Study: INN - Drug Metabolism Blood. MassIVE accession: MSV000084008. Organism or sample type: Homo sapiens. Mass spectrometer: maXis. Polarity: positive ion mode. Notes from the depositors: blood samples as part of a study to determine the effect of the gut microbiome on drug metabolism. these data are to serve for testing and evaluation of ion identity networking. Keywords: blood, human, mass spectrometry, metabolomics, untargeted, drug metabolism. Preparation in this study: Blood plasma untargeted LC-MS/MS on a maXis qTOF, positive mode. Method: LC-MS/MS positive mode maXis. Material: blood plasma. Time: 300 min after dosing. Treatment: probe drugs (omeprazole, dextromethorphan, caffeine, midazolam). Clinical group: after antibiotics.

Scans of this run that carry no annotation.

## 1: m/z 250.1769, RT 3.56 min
105.0326 60
123.1120 59
124.0844 42
125.0597 59
139.0889 53
149.0581 64
151.0046 81
157.0271 42
203.0692 44
204.1015 82
212.8979 51
223.0657 60
227.0590 29
232.0831 29
233.0767 35
250.1792 999

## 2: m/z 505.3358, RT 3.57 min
176.8873 49
188.1104 61
193.1218 78
236.9960 98
257.2283 61
271.1194 72
277.2560 72
291.0087 57
294.2835 61
299.1961 98
304.9805 51
309.1928 59
323.0660 69
326.7733 51
336.2053 49
361.0265 51
370.0588 72
398.1447 69
428.9831 47
429.2262 61
433.0503 59
438.1249 53
461.9584 69
502.1027 53
503.2151 69
503.2634 118
503.3009 59
505.3380 999

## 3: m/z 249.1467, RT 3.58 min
95.0875 35
105.0351 59
118.0006 44
161.9868 39
172.1835 38
182.1051 27
204.0842 52
230.1395 18
232.0742 47
241.0804 19
243.1097 38
249.1466 999

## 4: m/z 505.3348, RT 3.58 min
135.0029 53
137.0897 67
141.0177 51
201.1612 80
221.1325 45
237.1481 120
250.1708 36
259.1637 40
276.0729 40
279.1150 36
293.1696 82
293.2145 47
293.2606 71
307.0408 40
311.2983 47
332.2288 47
344.1535 62
383.0142 56
387.1105 58
405.2612 31
421.3034 49
423.2722 42
424.1316 71
447.1511 42
460.2647 31
466.2813 35
486.3425 35
505.3344 999

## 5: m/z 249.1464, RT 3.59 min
125.0884 64
205.1165 38
249.1455 999

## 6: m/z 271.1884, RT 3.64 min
97.0976 58
177.1514 44
178.8928 34
187.1433 50
195.1411 57
253.1090 45
253.1779 53
254.1924 49
255.1546 180
257.9322 63
265.0026 55
271.1900 999

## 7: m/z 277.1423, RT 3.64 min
149.0272 76
168.9939 103
186.1938 67
193.9736 54
227.0953 51
256.9679 54
277.1411 999

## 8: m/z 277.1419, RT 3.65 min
159.1145 69
177.1621 72
207.1267 94
211.9821 50
229.9989 100
244.0503 100
259.1727 77
275.2764 130
277.1451 999

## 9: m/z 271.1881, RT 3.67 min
121.0645 112
195.1390 76
212.2398 97
226.1972 71
230.2580 115
234.1546 82
252.2070 79
253.1834 76
255.1673 123
256.2704 344
271.1877 999

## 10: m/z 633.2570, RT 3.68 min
160.0780 36
190.1074 32
239.1179 56
253.1346 80
255.1159 80
271.1087 50
285.1272 39
286.1248 86
287.0946 34
287.1408 46
299.1413 459
300.1445 146
301.1179 134
317.1149 41
322.9146 31
326.1222 48
327.1307 34
333.1418 49
357.2778 47
371.0679 31
381.1624 31
383.1676 68
399.1546 33
427.1461 72
429.1640 61
459.3548 42
572.1273 37
633.2538 999

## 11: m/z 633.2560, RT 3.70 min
183.0885 38
226.9461 36
243.1117 50
255.1106 87
270.1258 36
286.1295 110
289.1289 37
290.1089 39
299.0966 41
299.1375 463
300.1407 80
301.1226 38
316.1431 35
317.1114 69
327.0988 113
327.1324 65
328.1376 46
399.1599 61
427.1534 133
429.1346 45
429.1723 169
430.1657 51
440.2790 34
457.3096 34
577.3312 41
615.2673 42
616.2505 35
633.2556 999

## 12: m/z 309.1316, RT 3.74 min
80.9440 22
178.8923 20
187.0224 28
191.1031 25
193.8940 31
209.1170 31
224.9848 26
242.1100 24
261.1472 25
275.1179 23
287.1389 20
289.2507 15
307.1844 142
309.1321 999

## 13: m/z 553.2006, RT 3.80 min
125.0566 100
252.1698 73
267.1086 69
285.1992 66
305.1679 86
326.6740 81
336.4001 86
342.1747 83
346.1754 105
366.8280 66
375.2902 81
377.1714 923
378.1300 73
378.1804 201
381.2930 69
388.6500 88
390.1165 86
399.1827 81
416.3318 95
460.3265 78
482.1009 83
488.2060 91
507.2015 233
511.3177 69
535.3171 69
536.2019 122
551.5290 115
553.2070 999

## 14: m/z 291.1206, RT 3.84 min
83.0833 87
160.0585 67
206.1084 67
250.0023 104
251.1231 64
275.1685 79
285.1000 49
289.0455 69
291.1244 999

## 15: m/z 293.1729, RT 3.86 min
160.0641 104
211.9696 117
235.1624 91
250.2480 83
260.0888 151
260.1683 49
272.1847 83
285.9204 156
291.1942 60
293.1744 999

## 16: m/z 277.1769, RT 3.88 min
125.1333 104
139.0397 77
179.1862 101
230.0002 72
251.1810 56
275.1750 74
277.1785 999

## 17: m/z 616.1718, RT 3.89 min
226.9248 241
267.9890 208
290.9246 228
291.0081 201
313.1147 248
361.3101 215
371.2217 215
393.9898 268
413.9641 422
424.3504 208
431.9768 261
434.9850 215
444.3089 228
475.9903 556
477.9891 556
493.7998 215
494.1910 221
496.1505 201
511.1328 255
539.1520 215
540.0034 999
540.8176 281
546.1323 335
557.1516 315
557.1838 402
558.1711 389
569.2838 221
614.3495 215

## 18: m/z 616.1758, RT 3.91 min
125.9874 42
152.0667 30
204.9839 30
212.9108 31
250.9158 30
286.1484 33
289.9449 38
294.9352 28
308.1173 37
320.0913 32
329.1781 46
333.1676 57
335.2183 50
436.8807 28
441.3156 29
496.1536 56
498.1389 74
499.1566 52
527.8388 29
544.1513 31
557.1631 279
558.1678 102
570.9324 32
596.0773 35
598.1555 32
601.1563 49
614.1719 66
616.1757 999

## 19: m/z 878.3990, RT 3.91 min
308.1262 999
309.1290 182
326.1367 93
593.2632 205
594.2651 76

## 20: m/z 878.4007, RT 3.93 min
308.1263 999
309.1284 221
326.1390 130
327.1399 45
593.2618 251
594.2681 117

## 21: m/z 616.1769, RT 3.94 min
159.1368 16
190.9760 15
194.9718 16
206.9706 24
227.9278 17
230.9659 18
246.9156 16
299.1582 17
326.1530 24
332.1451 15
332.1837 18
333.1985 17
335.2137 17
339.2166 21
413.9879 17
498.1497 73
499.1501 24
530.1213 15
540.0012 41
556.1531 36
557.1597 177
558.1622 139
559.1609 24
595.2904 17
595.3270 16
599.4351 18
614.1764 107
616.1791 999

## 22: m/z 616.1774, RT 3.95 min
114.0514 14
144.0444 14
181.0057 13
196.0969 13
245.9366 17
267.9462 13
269.9374 12
287.9442 12
289.9362 18
299.1493 16
320.1464 12
333.2077 33
336.7758 14
373.9622 33
426.1652 13
432.1885 21
456.2698 15
476.0013 15
498.1483 27
499.1470 23
540.0127 17
543.1401 13
557.1638 121
558.1607 34
559.1739 13
584.0836 13
614.1807 56
616.1787 999

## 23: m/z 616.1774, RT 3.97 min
99.9856 19
176.9557 16
205.1034 13
299.1381 12
317.2096 13
328.1982 19
331.9521 13
333.2188 29
335.2724 18
351.9577 13
369.3249 13
391.9762 16
393.9686 19
404.1695 21
413.0365 13
458.0057 18
465.0024 14
468.9700 15
498.1483 31
540.0134 17
557.1616 106
558.0169 32
558.1635 70
561.1883 18
568.9753 13
575.9709 13
614.1760 51
616.1770 999

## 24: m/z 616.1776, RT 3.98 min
133.0853 28
241.1427 20
265.9334 26
267.9420 24
291.9409 38
296.9909 21
300.1378 20
315.1240 24
413.9131 20
436.7190 24
436.8971 21
437.3051 20
455.9881 25
463.2010 26
475.9938 24
477.9764 34
492.6797 20
498.1465 78
507.9845 25
525.6319 23
527.6984 22
540.0170 26
548.1711 24
555.1552 20
557.1652 184
580.2310 39
614.1874 80
616.1774 999

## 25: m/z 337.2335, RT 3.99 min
85.1015 109
181.1348 164
185.1471 53
196.0247 211
216.0296 81
223.0703 115
233.2263 121
291.2500 90
321.2523 121
325.0903 87
335.2190 298
337.2357 999

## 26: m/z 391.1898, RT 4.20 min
80.9266 85
177.0905 121
220.9272 95
295.2261 75
349.1731 189
351.1790 104
354.2617 78
355.7990 95
367.1709 98
372.1348 91
389.1747 104
389.2254 242
391.1852 999

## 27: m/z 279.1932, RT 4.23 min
95.0857 105
136.9278 158
149.1349 84
177.1648 92
226.9443 55
234.1495 129
235.2467 110
261.2160 71
265.1111 45
277.1852 108
279.1920 999

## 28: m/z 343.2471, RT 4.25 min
111.0401 67
186.0335 81
204.0305 46
211.0641 49
226.0807 90
243.0095 120
273.2518 72
281.1415 65
281.1698 79
282.1786 65
282.2960 79
283.1242 116
327.2470 65
341.2593 60
343.2482 999

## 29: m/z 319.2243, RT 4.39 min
109.0981 114
140.0689 70
146.0929 55
158.1090 88
187.0714 101
285.2108 52
288.1484 117
319.2221 999

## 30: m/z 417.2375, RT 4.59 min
136.9563 717
137.0761 512
263.2161 640
263.2405 871
264.1815 999
264.2322 666
285.1107 512
302.2224 487
355.2798 717
359.1721 640
359.2035 640
373.3239 410
375.1399 819
375.2146 615
381.1595 640
399.3136 743
403.3271 768

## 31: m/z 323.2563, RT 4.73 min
99.1163 72
123.0421 80
127.1070 95
199.1822 63
265.2509 89
269.2247 89
276.8657 57
282.3094 86
283.2587 152
307.2649 52
321.2220 66
321.2521 115
323.2572 999

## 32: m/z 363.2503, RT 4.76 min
79.0532 110
156.1003 89
258.8610 50
265.2549 104
273.2551 104
280.0125 59
308.1898 59
323.2515 101
341.1416 68
347.2999 95
361.2774 181
363.2466 999

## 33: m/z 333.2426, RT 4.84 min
91.0533 46
121.0984 27
165.1270 57
179.0689 39
207.1389 62
231.0153 48
231.1676 57
236.8309 33
263.2328 46
272.8836 74
293.8444 62
294.8976 41
304.9018 34
319.2366 72
331.2212 48
331.2737 48
331.3323 43
333.2412 999

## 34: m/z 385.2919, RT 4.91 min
81.0676 63
135.1165 67
184.8913 46
249.9208 44
252.0743 43
271.1743 41
273.1452 89
307.1906 44
324.3322 39
331.2032 56
339.2269 70
343.1637 39
345.2256 58
347.7878 53
347.8615 73
351.3030 56
355.2190 72
365.2510 41
366.3378 51
373.2242 39
375.2503 65
385.2956 999

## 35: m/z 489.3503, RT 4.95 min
95.0871 55
121.0968 82
136.0926 49
155.0877 59
176.1184 47
225.1297 57
235.1651 62
249.1936 74
256.8628 47
265.9605 76
289.1805 57
298.1870 62
343.2163 81
352.3116 51
353.2509 49
369.1811 51
377.2547 59
383.2570 54
391.3310 55
405.2388 51
405.3758 52
469.3859 78
473.2496 59
473.3551 54
486.3230 185
487.2914 79
487.3416 999
489.3531 393

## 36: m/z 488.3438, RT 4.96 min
128.1243 282
151.1456 273
167.1373 341
189.1613 282
219.1172 367
244.1296 282
245.2263 290
249.2634 307
263.2365 461
297.2406 273
299.0095 273
305.2451 299
319.2408 290
322.9229 316
375.2646 273
395.4885 384
415.3498 307
422.3760 324
427.2130 282
431.3838 435
445.3502 393
447.2034 299
449.3698 401
468.3773 546
485.3242 999
486.3267 632
486.3429 675
488.3457 956

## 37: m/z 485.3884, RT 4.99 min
97.0653 362
147.1151 448
167.1414 362
189.1662 417
193.1954 315
245.1915 362
245.2303 401
250.1556 370
253.2625 378
265.9573 385
279.1058 338
309.2199 448
314.9074 307
321.2788 480
338.2742 322
377.3141 322
377.3487 370
403.3610 409
405.3414 409
413.3448 661
415.3582 322
431.3527 999
432.3506 464
448.3469 606
459.2768 425
465.3628 590
467.3630 574
482.3650 488

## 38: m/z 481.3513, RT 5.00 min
99.0806 145
109.1046 89
133.0987 89
143.0820 103
176.1519 107
181.0734 107
193.1584 76
195.0942 74
196.1026 76
202.0555 76
255.0779 84
277.1945 76
303.2738 76
319.2664 72
325.2419 89
331.2545 74
359.2497 86
389.2758 70
423.3568 148
436.1881 89
445.3391 107
449.3321 89
451.9993 126
465.3607 316
466.3750 72
467.3615 103
479.3318 152
481.3477 999

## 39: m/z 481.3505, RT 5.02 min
102.0692 46
123.0797 47
163.0766 64
163.1503 43
188.1435 46
201.1739 70
223.1462 70
245.2379 50
261.1433 69
279.2344 43
288.1387 46
299.1327 50
339.2531 169
349.2715 53
383.8187 60
412.3178 51
413.2642 48
415.3554 97
423.3512 62
429.3479 59
431.3484 59
447.3502 151
449.3645 61
465.3611 89
467.3927 60
479.2521 65
479.3387 141
481.3475 999

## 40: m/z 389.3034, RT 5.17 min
135.0401 102
194.9337 94
213.0169 60
236.9678 57
245.0526 68
252.8879 60
257.0949 116
327.3152 57
341.1514 77
348.7411 60
353.8076 91
363.3167 54
368.2867 82
387.1764 88
387.2888 108
387.3429 102
389.3045 999

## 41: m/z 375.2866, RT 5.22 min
77.0012 41
127.1252 51
180.9295 58
198.8819 41
316.1362 44
319.2310 44
331.3102 99
368.8843 32
373.2762 189
375.2871 999

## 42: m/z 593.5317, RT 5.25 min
83.0802 100
95.0828 103
161.1348 103
186.8677 92
195.0975 84
209.0798 98
213.1232 87
251.0396 114
281.2061 103
297.2383 117
337.2083 92
391.2563 98
393.3707 92
403.2786 84
463.3400 117
509.3086 84
523.4317 95
537.2330 103
548.7169 92
553.3022 89
559.3373 87
561.3483 100
575.5228 360
576.3976 84
576.5175 229
590.5594 84
591.4499 100
593.5341 999

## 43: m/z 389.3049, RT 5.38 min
83.0505 103
107.0844 73
175.1465 85
181.1578 67
205.1552 55
236.9692 97
251.0439 85
301.0096 88
310.1742 55
325.9743 64
328.2268 103
368.2928 85
372.2468 52
373.3156 79
387.3215 76
389.3015 999

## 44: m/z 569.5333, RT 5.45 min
171.1006 59
238.2207 60
281.1703 51
282.2826 79
293.2404 73
297.2563 51
311.3245 59
314.7586 57
331.2254 51
331.8843 52
341.2531 104
361.3170 48
375.3809 64
407.3144 84
499.4523 48
527.3226 144
531.4398 58
532.4387 48
536.3462 64
551.5219 58
552.5422 157
566.4449 101
566.4780 62
566.5797 79
567.3458 105
567.3905 141
567.4488 80
569.5318 999

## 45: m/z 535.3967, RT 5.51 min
123.1174 87
143.1071 67
161.1372 97
163.1077 92
179.0048 103
188.1526 92
195.0649 103
217.0405 72
221.1508 115
241.1774 67
255.1243 90
255.1566 999
256.1600 195
261.2233 70
263.0762 78
265.0801 76
277.2205 298
295.2429 110
361.2824 96
381.2232 70
409.3031 67
491.2884 126
495.3906 72
499.4011 119
501.4685 76
533.3788 236
533.4178 76
535.4045 391

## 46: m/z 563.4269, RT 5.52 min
247.1655 47
282.2768 59
309.3341 30
339.2505 611
340.2519 149
561.4107 109
563.4285 999

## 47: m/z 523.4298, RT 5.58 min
122.0699 129
123.1140 206
147.0678 129
161.1327 175
185.1377 135
223.1729 209
259.2066 123
342.7788 154
345.3081 151
348.3150 160
381.2046 132
381.2922 166
382.2989 145
391.3658 154
395.3942 138
405.3786 132
406.3887 163
441.7674 178
467.3858 148
475.3948 138
490.4225 135
503.4139 999
504.4151 138
505.4267 363
506.4331 218
520.2952 154
521.4158 184
523.4338 267

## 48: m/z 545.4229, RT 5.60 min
83.0831 78
152.1106 68
153.1247 127
161.1330 76
166.1181 68
184.2064 112
185.0026 68
209.1944 74
221.1982 78
227.2050 144
248.8794 102
263.2443 157
281.2450 108
295.1179 91
300.2613 104
346.2964 85
347.2951 87
376.9923 70
410.2055 70
488.4140 68
505.4148 68
506.4267 187
507.2951 201
507.4277 117
527.4143 76
542.3821 131
543.4023 573
545.4170 999

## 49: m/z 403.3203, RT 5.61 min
83.0230 127
181.1570 92
203.0546 37
235.2836 66
264.2679 53
265.9986 79
271.2415 42
277.1320 66
317.2425 44
339.3253 44
353.2539 37
358.7581 72
378.2637 94
401.1750 121
403.3187 999

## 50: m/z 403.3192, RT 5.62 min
106.0699 22
163.9789 47
204.8642 31
279.2306 39
284.2604 43
288.8542 28
324.0075 28
346.0063 22
359.7960 26
360.2965 32
378.2677 42
384.3498 40
387.3300 78
392.8380 36
403.3175 999

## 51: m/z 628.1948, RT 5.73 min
207.0320 142
223.0626 299
224.0586 119
266.9973 163
281.0512 103
285.0132 209
286.0136 99
297.0851 187
299.0622 106
331.1014 145
343.1056 166
344.7750 87
355.0692 919
356.0685 178
357.0767 166
359.0302 100
371.1051 999
372.1043 233
373.1036 175
374.0937 116
391.2004 102
429.0976 139
431.0901 69
445.1202 246
447.1251 85
469.8658 75
525.2874 72
625.0417 234
